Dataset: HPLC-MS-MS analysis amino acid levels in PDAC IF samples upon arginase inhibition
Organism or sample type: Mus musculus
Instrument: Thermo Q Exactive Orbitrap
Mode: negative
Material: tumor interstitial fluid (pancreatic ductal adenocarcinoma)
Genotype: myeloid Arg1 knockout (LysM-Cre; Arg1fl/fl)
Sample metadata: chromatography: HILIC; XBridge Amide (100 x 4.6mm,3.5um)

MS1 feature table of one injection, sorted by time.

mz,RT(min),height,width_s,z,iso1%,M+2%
190.051,6.91,6.6e4,8,-,-,-
187.002,6.91,6.1e4,26,-,-,-
194.987,6.91,6.0e4,8,-,-,-
147.066,6.91,5.8e4,13,-,-,-
120.996,6.91,5.6e4,7,-,-,-
330.985,6.91,4.8e4,7,-,-,-
290.967,6.91,4.7e4,6,-,-,-
195.053,6.91,4.1e4,8,-,-,-
206.067,6.91,3.2e4,32,-,-,-
341.039,6.91,2.9e4,6,-,-,-
143.991,6.91,2.9e4,19,-,-,-
180.038,6.91,2.3e4,17,-,-,-
151.051,6.91,2.1e4,11,-,-,-
173.118,6.91,1.5e4,16,-,-,-
192.990,6.93,2.0e5,8,-,-,-
127.001,6.93,1.8e5,24,-,-,-
171.027,6.93,8.6e4,21,-,-,-
210.961,6.93,7.4e4,8,-,-,-
320.997,6.93,4.0e4,35,-,-,-
180.088,6.93,3.3e4,40,-,-,-
186.114,6.93,2.2e4,20,-,-,-
285.271,6.93,2.0e4,10,-,-,-
269.249,6.93,1.9e4,11,-,-,-
122.086,6.96,1.6e5,421,-,-,-
185.043,6.96,7.9e4,7,-,-,-
282.896,6.96,5.3e4,6,-,-,-
268.919,6.96,3.9e4,8,-,-,-
198.976,6.96,2.2e4,16,-,-,-
135.895,6.98,4.9e5,4,-,-,-
197.808,6.98,3.6e5,7,-,-,-
132.868,6.98,3.1e5,7,-,-,-
195.811,6.98,2.8e5,7,-,-,-
98.967,6.98,2.3e5,6,-,-,-
162.023,6.98,2.2e5,6,-,-,-
132.900,6.98,2.1e5,4,-,-,-
165.019,6.98,1.8e5,6,-,-,-
199.805,6.98,1.6e5,7,-,-,-
153.869,6.98,1.6e5,4,-,-,-
137.892,6.98,1.5e5,4,-,-,-
168.858,6.98,1.2e5,7,-,-,-
150.887,6.98,1.2e5,4,-,-,-
152.884,6.98,1.1e5,6,-,-,-
155.866,6.98,9.3e4,4,-,-,-
119.947,6.98,7.1e4,10,-,-,-
86.000,6.98,5.9e4,16,-,-,-
214.996,6.98,4.7e4,6,-,-,-
250.948,6.98,3.9e4,7,-,-,-
161.009,6.98,2.3e4,16,-,-,-
121.944,6.98,2.3e4,7,-,-,-
132.946,7.00,4.5e5,13,-,-,-
192.959,7.00,3.8e5,10,-,-,-
164.840,7.00,3.8e5,6,-,-,-
162.843,7.00,3.6e5,6,-,-,-
163.840,7.00,2.4e5,7,-,-,-
165.838,7.00,2.3e5,7,-,-,-
245.007,7.00,1.6e5,7,-,-,-
155.911,7.00,1.6e5,6,-,-,-
157.908,7.00,1.2e5,4,-,-,-
257.819,7.00,1.1e5,6,-,-,-
213.017,7.00,1.1e5,6,-,-,-
184.832,7.00,9.9e4,6,-,-,-
166.861,7.00,9.5e4,7,-,-,-
255.822,7.00,9.4e4,7,-,-,-
182.834,7.00,8.4e4,6,-,-,-
154.934,7.00,8.0e4,9,-,-,-
167.835,7.00,6.7e4,6,-,-,-
180.034,7.00,5.4e4,7,-,-,-
127.004,7.00,5.2e4,10,-,-,-
247.004,7.00,5.1e4,6,-,-,-
176.981,7.00,4.5e4,17,-,-,-
242.007,7.00,3.0e4,7,-,-,-
144.870,7.03,5.3e5,17,-,-,-
146.867,7.03,4.1e5,17,-,-,-
132.886,7.03,2.9e5,7,-,-,-
168.914,7.03,2.7e5,19,-,-,-
112.896,7.03,2.0e5,21,-,-,-
152.002,7.03,1.6e5,9,-,-,-
96.922,7.03,1.5e5,19,-,-,-
148.864,7.03,1.4e5,17,-,-,-
152.937,7.03,8.7e4,18,-,-,-
286.912,7.03,7.7e4,10,-,-,-
312.908,7.03,5.0e4,6,-,-,-
134.884,7.03,4.1e4,6,-,-,-
180.860,7.03,2.3e4,12,-,-,-
70.946,7.05,2.4e5,6,-,-,-
170.911,7.05,1.7e5,18,-,-,-
164.836,7.05,1.6e5,12,-,-,-
174.964,7.05,5.0e4,14,-,-,-
332.916,7.05,4.1e4,11,-,-,-
172.908,7.05,3.0e4,12,-,-,-
331.919,7.05,1.6e4,9,-,-,-
148.007,7.08,1.9e5,7,-,-,-
86.025,7.08,9.7e4,19,-,-,-
70.030,7.08,2.5e4,6,-,-,-
258.921,7.08,2.2e4,11,-,-,-
234.931,7.08,1.5e4,8,-,-,-
194.049,7.08,1.4e4,6,-,-,-
173.968,7.08,1.4e4,8,-,-,-
108.906,7.08,1.4e4,8,-,-,-
89.022,7.10,1.4e5,11,-,-,-
262.060,7.10,1.7e4,8,-,-,-
72.943,7.13,4.1e5,9,-,-,-
142.973,7.13,1.9e5,9,-,-,-
140.976,7.13,1.8e5,9,-,-,-
87.973,7.13,1.4e5,9,-,-,-
195.976,7.13,1.0e5,9,-,-,-
89.970,7.13,8.8e4,11,-,-,-
144.970,7.13,6.1e4,9,-,-,-
197.973,7.13,5.6e4,9,-,-,-
125.946,7.13,4.7e4,8,-,-,-
123.949,7.13,4.4e4,9,-,-,-
106.923,7.13,3.2e4,6,-,-,-
108.920,7.13,2.7e4,8,-,-,-
116.043,7.13,1.5e4,12,-,-,-
74.940,7.16,7.4e4,9,-,-,-
80.975,7.16,7.3e4,9,-,-,-
193.979,7.16,6.7e4,9,-,-,-
319.241,7.16,3.8e4,9,-,-,-
276.932,7.16,2.8e4,11,-,-,-
101.061,7.16,2.5e4,6,-,-,-
329.483,7.16,2.1e4,6,-,-,-
197.022,7.16,2.1e4,8,-,-,-
131.035,7.18,2.7e5,15,-,-,-
96.987,7.18,2.5e5,12,-,-,-
102.020,7.18,2.4e5,19,-,-,-
132.954,7.18,1.3e5,29,-,-,-
198.954,7.18,9.8e4,12,-,-,-
164.012,7.18,9.5e4,9,-,-,-
252.942,7.18,7.7e4,14,-,-,-
159.066,7.18,7.7e4,11,-,-,-
83.051,7.18,6.6e4,12,-,-,-
393.278,7.18,6.3e4,12,-,-,-
178.051,7.18,5.6e4,14,-,-,-
103.004,7.18,5.3e4,17,-,-,-
128.031,7.18,4.9e4,8,-,-,-
391.978,7.18,3.8e4,25,-,-,-
166.009,7.18,3.7e4,8,-,-,-
197.958,7.18,2.9e4,9,-,-,-
395.275,7.18,2.8e4,6,-,-,-
128.042,7.18,2.7e4,6,-,-,-
87.045,7.18,2.6e4,6,-,-,-
250.945,7.18,2.0e4,11,-,-,-
114.894,7.18,1.4e4,12,-,-,-
130.957,7.21,3.8e5,25,-,-,-
158.082,7.21,3.7e5,18,1,10,-
88.004,7.21,2.1e5,13,-,-,-
167.989,7.21,1.4e5,7,-,-,-
118.054,7.21,1.2e5,21,-,-,-
166.836,7.21,9.7e4,5,-,-,-
82.955,7.21,7.3e4,5,-,-,-
286.912,7.21,7.3e4,5,-,-,-
143.035,7.21,7.2e4,12,-,-,-
148.065,7.21,7.0e4,9,-,-,-
131.046,7.21,5.7e4,9,-,-,-
232.925,7.21,4.9e4,6,-,-,-
154.947,7.21,3.7e4,6,-,-,-
102.028,7.21,2.8e4,14,-,-,-
114.031,7.23,3.3e5,6,-,-,-
190.036,7.23,2.9e5,7,-,-,-
185.022,7.23,2.6e5,9,-,-,-
209.030,7.23,2.5e5,6,-,-,-
230.997,7.23,2.5e5,11,-,-,-
163.840,7.23,2.5e5,9,-,-,-
165.837,7.23,2.3e5,6,-,-,-
195.010,7.23,2.1e5,5,-,-,-
229.048,7.23,2.0e5,7,-,-,-
220.971,7.23,2.0e5,6,-,-,-
139.985,7.23,1.8e5,6,-,-,-
244.023,7.23,1.8e5,6,-,-,-
163.025,7.23,1.7e5,17,-,-,-
134.008,7.23,1.6e5,9,-,-,-
188.093,7.23,1.3e5,7,-,-,-
194.956,7.23,1.3e5,9,-,-,-
209.934,7.23,1.3e5,6,-,-,-
83.014,7.23,1.2e5,7,-,-,-
250.982,7.23,1.2e5,6,-,-,-
268.070,7.23,1.0e5,6,-,-,-
172.098,7.23,9.8e4,15,-,-,-
165.040,7.23,9.5e4,6,-,-,-
124.988,7.23,9.2e4,6,-,-,-
187.020,7.23,8.8e4,9,-,-,-
97.004,7.23,8.7e4,6,-,-,-
189.034,7.23,8.6e4,9,-,-,-
158.034,7.23,8.3e4,6,-,-,-
231.045,7.23,7.2e4,6,-,-,-
168.858,7.23,6.2e4,6,-,-,-
246.020,7.23,6.0e4,5,-,-,-
159.030,7.23,5.5e4,6,-,-,-
114.020,7.23,5.4e4,7,-,-,-
172.025,7.23,4.9e4,5,-,-,-
158.046,7.23,4.9e4,9,-,-,-
212.928,7.23,4.2e4,9,-,-,-
152.872,7.23,3.8e4,5,-,-,-
123.062,7.23,3.8e4,11,-,-,-
165.019,7.26,2.9e5,7,-,-,-
118.970,7.26,2.5e5,12,-,-,-
115.004,7.26,2.5e5,12,-,-,-
173.005,7.26,2.4e5,12,-,-,-
136.020,7.26,2.3e5,9,-,-,-
160.842,7.26,2.3e5,9,-,-,-
